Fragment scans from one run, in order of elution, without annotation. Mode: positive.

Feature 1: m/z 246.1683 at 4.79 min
211.0759: 14
214.1913: 8
228.2586: 15
229.1449: 100
229.8509: 5

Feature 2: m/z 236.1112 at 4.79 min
113.0596: 29
114.0629: 10
138.1273: 30
159.0647: 100
176.1147: 10
178.0622: 12
178.0853: 8
178.0938: 7
178.1208: 10
194.1259: 10
204.0639: 13
218.1149: 25
218.1508: 13
219.1010: 19

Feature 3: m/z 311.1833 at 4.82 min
123.0882: 14
140.1099: 14
153.0687: 18
181.1402: 17
195.1182: 19
223.1703: 13
237.1565: 21
241.1639: 18
251.1361: 18
253.1630: 53
255.2070: 12
275.2579: 17
279.2412: 32
293.1967: 100

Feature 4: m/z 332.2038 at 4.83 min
200.2383: 9
213.0558: 4
227.1378: 5
255.1610: 8
269.2172: 10
287.1434: 9
290.2021: 6
297.2137: 24
300.2046: 10
314.2629: 26
315.1678: 100

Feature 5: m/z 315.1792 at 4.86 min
163.0721: 100
177.0876: 15
207.0980: 13
209.1136: 10
239.1243: 45

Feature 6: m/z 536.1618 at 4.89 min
149.0446: 51
167.0551: 15
221.0838: 11
223.0630: 10
239.0944: 7
281.0507: 59
299.0612: 100
326.9654: 5
341.0173: 7
344.9756: 21
359.0279: 16
415.0357: 47

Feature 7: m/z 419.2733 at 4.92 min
197.0726: 29
213.0861: 42
227.0876: 31
255.1053: 89
271.1417: 68
275.1954: 33
287.1670: 58
327.2767: 38
329.1982: 28
345.2163: 76
387.3004: 77
389.1811: 41
401.2678: 100
402.2935: 33

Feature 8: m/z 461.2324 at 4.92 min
123.0414: 30
137.0569: 27
181.0831: 42
183.0623: 17
195.0986: 62
197.0779: 19
237.1454: 12
253.1405: 17
255.1197: 100
269.1351: 38
313.1617: 23
329.1570: 30
387.2000: 33
461.2346: 98

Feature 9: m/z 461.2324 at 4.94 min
181.0325: 21
195.0606: 50
197.0463: 14
237.1094: 18
253.1128: 19
255.0864: 88
269.1262: 49
313.1485: 28
329.1716: 55
369.1770: 11
387.2056: 100
414.4015: 12
429.3050: 12
443.2896: 13

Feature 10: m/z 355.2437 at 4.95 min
165.0878: 38
195.0982: 100
241.1400: 44
247.1657: 4
277.1764: 8
285.1661: 11
355.2439: 19

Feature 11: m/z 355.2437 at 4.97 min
165.0609: 5
195.0667: 53
241.1304: 100
277.1744: 15
285.1350: 86
309.2772: 5
323.1752: 8
337.1915: 7

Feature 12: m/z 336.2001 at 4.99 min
96.9757: 9
99.0682: 10
101.1080: 7
113.0362: 12
123.0201: 18
169.1646: 8
236.2396: 8
245.2102: 9
276.2188: 8
300.3727: 13
301.1827: 22
304.2457: 8
318.2033: 100
319.2305: 43

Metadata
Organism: Homo sapiens
Mass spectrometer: LTQ Orbitrap Velos
Study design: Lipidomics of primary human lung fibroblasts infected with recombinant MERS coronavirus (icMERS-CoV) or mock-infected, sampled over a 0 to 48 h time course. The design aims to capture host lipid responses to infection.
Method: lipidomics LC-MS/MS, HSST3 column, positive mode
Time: 36 h
Material: primary lung fibroblasts
Treatment: mock infection (control)
Data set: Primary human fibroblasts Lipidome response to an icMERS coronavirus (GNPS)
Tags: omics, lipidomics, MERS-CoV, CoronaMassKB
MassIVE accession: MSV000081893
